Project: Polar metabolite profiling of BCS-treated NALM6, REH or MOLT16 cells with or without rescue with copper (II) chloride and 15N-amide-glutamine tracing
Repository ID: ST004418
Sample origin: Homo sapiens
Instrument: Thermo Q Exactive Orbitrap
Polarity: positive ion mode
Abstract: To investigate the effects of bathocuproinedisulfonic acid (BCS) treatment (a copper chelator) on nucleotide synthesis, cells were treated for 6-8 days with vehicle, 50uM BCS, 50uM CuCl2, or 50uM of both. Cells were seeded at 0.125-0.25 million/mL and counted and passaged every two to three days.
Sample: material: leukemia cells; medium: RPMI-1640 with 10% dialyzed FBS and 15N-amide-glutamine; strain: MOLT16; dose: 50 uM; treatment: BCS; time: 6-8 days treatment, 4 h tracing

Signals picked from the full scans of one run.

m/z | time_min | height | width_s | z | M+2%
137.082 | 0.30 | 1.6e6 | 21 | - | -
136.087 | 0.30 | 1.0e6 | 30 | - | -
790.555 | 1.68 | 3.4e6 | 13 | 1 | -
812.540 | 1.68 | 2.3e6 | 12 | 1 | -
836.536 | 1.68 | 2.0e6 | 12 | 1 | -
840.566 | 1.68 | 1.3e6 | 12 | 1 | 21
814.555 | 1.68 | 1.2e6 | 12 | 1 | 28
904.587 | 1.71 | 7.3e6 | 12 | 1 | 27
627.531 | 1.71 | 2.6e6 | 12 | 1 | 18
838.551 | 1.71 | 2.3e6 | 13 | 1 | -
902.390 | 1.71 | 1.9e6 | 10 | 1 | 17
887.559 | 1.71 | 1.4e6 | 12 | 1 | 28
788.541 | 1.71 | 9.9e5 | 12 | 1 | -
724.522 | 1.73 | 5.9e6 | 38 | 1 | 15
674.281 | 1.73 | 1.3e6 | 12 | 1 | -
538.521 | 1.73 | 1.1e6 | 19 | 1 | -
778.568 | 1.73 | 1.0e6 | 55 | 1 | -
750.533 | 1.76 | 3.2e6 | 33 | 1 | -
780.584 | 1.76 | 1.1e6 | 23 | 1 | -
391.283 | 1.78 | 1.5e7 | 19 | 1 | -
768.547 | 1.78 | 7.3e6 | 54 | 1 | -
836.607 | 1.78 | 3.0e6 | 26 | 1 | -
832.582 | 1.78 | 2.9e6 | 22 | 1 | -
748.520 | 1.78 | 2.4e6 | 32 | 1 | -
766.532 | 1.78 | 1.3e6 | 32 | 1 | -
776.552 | 1.78 | 1.2e6 | 33 | 1 | -
794.563 | 1.78 | 1.1e6 | 35 | 1 | -
792.549 | 1.78 | 1.1e6 | 33 | 1 | -
822.632 | 1.78 | 9.6e5 | 22 | 1 | -
760.578 | 1.80 | 7.3e7 | 33 | 1 | 13
732.551 | 1.80 | 3.0e7 | 31 | 1 | -
782.564 | 1.80 | 2.3e7 | 26 | 1 | -
786.595 | 1.80 | 1.9e7 | 32 | 1 | -
810.596 | 1.80 | 1.7e7 | 26 | 1 | 22
768.583 | 1.80 | 1.6e7 | 23 | 1 | 17
808.581 | 1.80 | 1.5e7 | 25 | 1 | -
758.563 | 1.80 | 1.5e7 | 28 | 1 | -
734.566 | 1.80 | 1.2e7 | 58 | 1 | 11
788.610 | 1.80 | 1.1e7 | 61 | 1 | 11
794.600 | 1.80 | 9.0e6 | 28 | 1 | -
718.570 | 1.80 | 8.3e6 | 29 | 1 | -
149.023 | 1.80 | 6.2e6 | 22 | 1 | -
766.568 | 1.80 | 5.9e6 | 26 | 1 | -
796.615 | 1.80 | 5.3e6 | 31 | 1 | 15
806.565 | 1.80 | 5.2e6 | 22 | 1 | -
746.567 | 1.80 | 5.1e6 | 31 | - | -
752.551 | 1.80 | 4.5e6 | 57 | 1 | 24
792.585 | 1.80 | 4.2e6 | 23 | 1 | -
834.598 | 1.80 | 4.2e6 | 22 | 1 | -
84.509 | 1.80 | 3.7e6 | 9 | 1 | -
720.585 | 1.80 | 2.9e6 | 57 | 1 | -
774.594 | 1.80 | 2.2e6 | 29 | 1 | 11
780.548 | 1.80 | 2.2e6 | 23 | 1 | -
772.579 | 1.80 | 1.7e6 | 28 | 1 | -
84.620 | 1.80 | 1.7e6 | 31 | - | -
756.547 | 1.80 | 1.7e6 | 23 | 1 | -
81.394 | 1.80 | 1.5e6 | 31 | - | -
830.566 | 1.80 | 1.4e6 | 17 | 1 | -
744.551 | 1.80 | 1.3e6 | 31 | 1 | -
692.554 | 1.80 | 1.3e6 | 29 | 1 | -
86.951 | 1.80 | 1.2e6 | 25 | - | -
184.074 | 1.80 | 1.0e6 | 31 | - | -
772.614 | 1.80 | 1.0e6 | 31 | 1 | -
856.578 | 1.80 | 1.0e6 | 17 | 1 | -
730.535 | 1.83 | 2.2e6 | 26 | 1 | -
720.549 | 1.83 | 1.6e6 | 29 | 1 | 12
820.617 | 1.83 | 1.6e6 | 25 | 1 | -
818.603 | 1.83 | 1.2e6 | 20 | 1 | -
796.579 | 1.83 | 1.2e6 | 32 | 1 | 27
384.771 | 1.83 | 1.1e6 | 15 | 2 | -
772.542 | 1.83 | 1.0e6 | 13 | 1 | -
746.603 | 1.85 | 5.2e6 | 39 | 1 | 13
706.534 | 1.85 | 5.1e6 | 32 | 1 | 12
744.588 | 1.85 | 1.8e6 | 31 | 1 | -
728.519 | 1.85 | 1.3e6 | 20 | 1 | -
393.285 | 1.88 | 1.5e7 | 17 | 1 | 3
376.258 | 1.88 | 7.2e6 | 17 | 1 | 3
442.036 | 1.88 | 6.4e6 | 17 | 1 | 8
747.571 | 1.88 | 2.4e6 | 57 | - | -
724.548 | 1.88 | 1.5e6 | 13 | 1 | -
770.557 | 1.88 | 1.2e6 | 55 | - | -
718.535 | 1.88 | 1.2e6 | 41 | 1 | -
470.068 | 1.88 | 9.7e5 | 28 | - | -
703.570 | 1.90 | 7.9e6 | 57 | 1 | 11
311.184 | 1.90 | 4.7e6 | 15 | 1 | -
680.517 | 1.90 | 2.4e6 | 20 | 1 | 10
434.311 | 1.90 | 2.3e6 | 19 | 1 | -
701.554 | 1.90 | 1.4e6 | 33 | 1 | -
530.289 | 1.90 | 1.2e6 | 19 | 1 | -
474.009 | 1.92 | 2.3e6 | 31 | - | -
239.127 | 1.92 | 2.2e6 | 22 | 1 | -
332.148 | 1.95 | 5.0e6 | 26 | 1 | 3
163.076 | 1.97 | 4.3e6 | 29 | - | -
343.152 | 1.97 | 1.3e6 | 25 | - | -
360.179 | 1.97 | 1.1e6 | 23 | 1 | -
149.060 | 2.00 | 1.8e7 | 28 | 1 | -
315.122 | 2.00 | 5.4e6 | 26 | 1 | -
524.372 | 2.05 | 2.9e6 | 23 | 1 | -
264.078 | 2.05 | 1.1e6 | 20 | 1 | 38
228.195 | 2.07 | 2.9e6 | 61 | - | -
335.105 | 2.07 | 2.8e6 | 17 | 1 | -
176.071 | 2.07 | 1.2e6 | 20 | - | -
160.043 | 2.09 | 2.5e6 | 25 | 1 | -
496.340 | 2.09 | 2.0e6 | 20 | 1 | -
226.180 | 2.17 | 5.6e6 | 25 | 1 | -
244.190 | 2.17 | 3.3e6 | 23 | 1 | -
380.036 | 2.19 | 1.3e6 | 18 | 1 | -
348.063 | 2.24 | 8.8e6 | 28 | 1 | 4
459.067 | 2.24 | 2.5e6 | 13 | 1 | 8
122.097 | 2.26 | 1.5e6 | 136 | - | -
238.082 | 2.41 | 1.8e7 | 12 | 1 | -
239.148 | 2.41 | 2.1e6 | 10 | - | -
137.071 | 2.43 | 4.7e6 | 41 | 1 | -
325.102 | 2.43 | 4.0e6 | 15 | 1 | -
192.160 | 2.43 | 3.5e6 | 9 | 1 | -
443.232 | 2.43 | 3.5e6 | 19 | 1 | 7
432.085 | 2.43 | 1.2e6 | 10 | 1 | -
460.082 | 2.43 | 1.1e6 | 12 | - | -
338.097 | 2.43 | 1.1e6 | 13 | - | -
239.066 | 2.46 | 4.2e8 | 9 | 1 | 1
195.077 | 2.46 | 2.9e7 | 9 | 1 | -
149.071 | 2.46 | 2.1e7 | 20 | 1 | -
133.076 | 2.46 | 8.2e6 | 10 | - | -
177.066 | 2.46 | 4.5e6 | 9 | 1 | -
240.063 | 2.46 | 3.5e6 | 6 | - | -
446.992 | 2.46 | 1.9e6 | 10 | 1 | -
336.064 | 2.46 | 1.8e6 | 6 | - | -
120.068 | 2.46 | 1.7e6 | 16 | - | -
151.087 | 2.46 | 1.3e6 | 18 | - | -
462.966 | 2.46 | 1.1e6 | 10 | - | -
121.076 | 2.48 | 4.4e6 | 22 | - | -
195.123 | 2.48 | 4.2e6 | 16 | - | -
114.091 | 2.48 | 1.2e6 | 32 | - | -
167.082 | 2.56 | 8.6e7 | 22 | 1 | 1
136.063 | 2.56 | 1.6e6 | 18 | - | -
355.112 | 2.58 | 3.8e6 | 40 | 1 | -
377.094 | 2.58 | 1.2e6 | 18 | - | -
169.097 | 2.60 | 7.6e6 | 20 | 1 | -
294.053 | 2.68 | 1.7e6 | 21 | 1 | -
279.096 | 2.70 | 2.1e6 | 44 | 1 | -
151.097 | 2.70 | 1.5e6 | 16 | - | -
323.086 | 2.73 | 8.6e6 | 28 | 1 | 2
366.074 | 2.73 | 4.5e6 | 28 | 1 | 5
351.081 | 2.73 | 4.1e6 | 26 | 1 | -
170.045 | 2.73 | 2.9e6 | 23 | - | -
251.102 | 2.75 | 2.3e6 | 19 | 1 | -
197.092 | 2.75 | 1.5e6 | 54 | - | -
188.056 | 2.75 | 1.4e6 | 26 | - | -
124.063 | 2.80 | 2.5e6 | 23 | - | -
155.082 | 2.82 | 4.0e6 | 7 | - | -
521.084 | 2.82 | 2.4e6 | 34 | - | -
212.055 | 2.82 | 1.5e6 | 25 | 1 | -
227.066 | 2.87 | 2.2e6 | 22 | 1 | -
183.077 | 2.92 | 4.8e6 | 10 | 1 | -
201.087 | 2.92 | 1.8e6 | 9 | 1 | -
155.082 | 2.95 | 9.5e6 | 15 | 1 | -
102.055 | 2.95 | 8.3e6 | 12 | 1 | -
256.092 | 2.95 | 4.3e6 | 18 | 1 | -
250.118 | 2.95 | 1.2e6 | 37 | 1 | -
149.071 | 2.97 | 9.4e6 | 42 | - | -
83.060 | 2.97 | 1.6e6 | 19 | - | -
167.082 | 3.00 | 4.2e7 | 22 | - | -
123.055 | 3.00 | 4.1e6 | 13 | 1 | -
554.105 | 3.00 | 2.5e6 | 35 | 1 | -
341.042 | 3.00 | 1.7e6 | 18 | 1 | -
166.098 | 3.02 | 1.7e7 | 45 | 1 | -
200.056 | 3.02 | 1.5e6 | 19 | 1 | -
190.098 | 3.02 | 1.4e6 | 40 | 1 | -
417.020 | 3.02 | 1.2e6 | 25 | 1 | -
271.092 | 3.04 | 1.0e6 | 26 | 1 | -
192.087 | 3.12 | 3.9e6 | 15 | 1 | -
313.102 | 3.17 | 5.5e6 | 19 | 1 | -
340.112 | 3.17 | 1.9e6 | 32 | 1 | -
136.087 | 3.24 | 1.1e6 | 32 | - | -
171.149 | 3.34 | 2.8e6 | 301 | - | -
185.092 | 3.41 | 4.7e7 | 23 | 1 | 1
290.086 | 3.44 | 1.2e7 | 19 | 1 | 2
373.122 | 3.44 | 1.6e6 | 28 | 1 | -
306.081 | 3.44 | 1.4e6 | 20 | - | -
288.070 | 3.44 | 1.2e6 | 17 | - | -
482.905 | 3.44 | 9.8e5 | 42 | - | -
477.950 | 3.46 | 7.6e6 | 59 | 1 | 17
170.081 | 3.48 | 2.4e6 | 17 | 1 | -
113.071 | 3.56 | 2.7e7 | 17 | 1 | -
667.009 | 3.56 | 1.2e6 | 26 | 1 | 16
95.060 | 3.58 | 3.7e6 | 15 | 1 | -
878.872 | 3.58 | 2.9e6 | 19 | 1 | 33
874.920 | 3.58 | 1.3e6 | 28 | - | -
131.034 | 3.58 | 1.1e6 | 16 | - | -
466.906 | 3.60 | 3.3e6 | 28 | - | -
279.058 | 3.60 | 1.9e6 | 16 | 1 | -
127.087 | 3.60 | 1.1e6 | 29 | - | -
450.932 | 3.65 | 1.0e7 | 28 | 1 | 13
873.917 | 3.65 | 3.3e6 | 28 | - | -
243.097 | 3.65 | 1.3e6 | 41 | 1 | -
875.914 | 3.65 | 1.1e6 | 28 | 1 | 19
168.066 | 3.70 | 1.6e6 | 20 | 1 | -
846.898 | 3.73 | 1.2e6 | 20 | 1 | -
213.087 | 3.77 | 4.6e6 | 69 | 1 | -
343.112 | 3.82 | 1.2e7 | 42 | 1 | 2
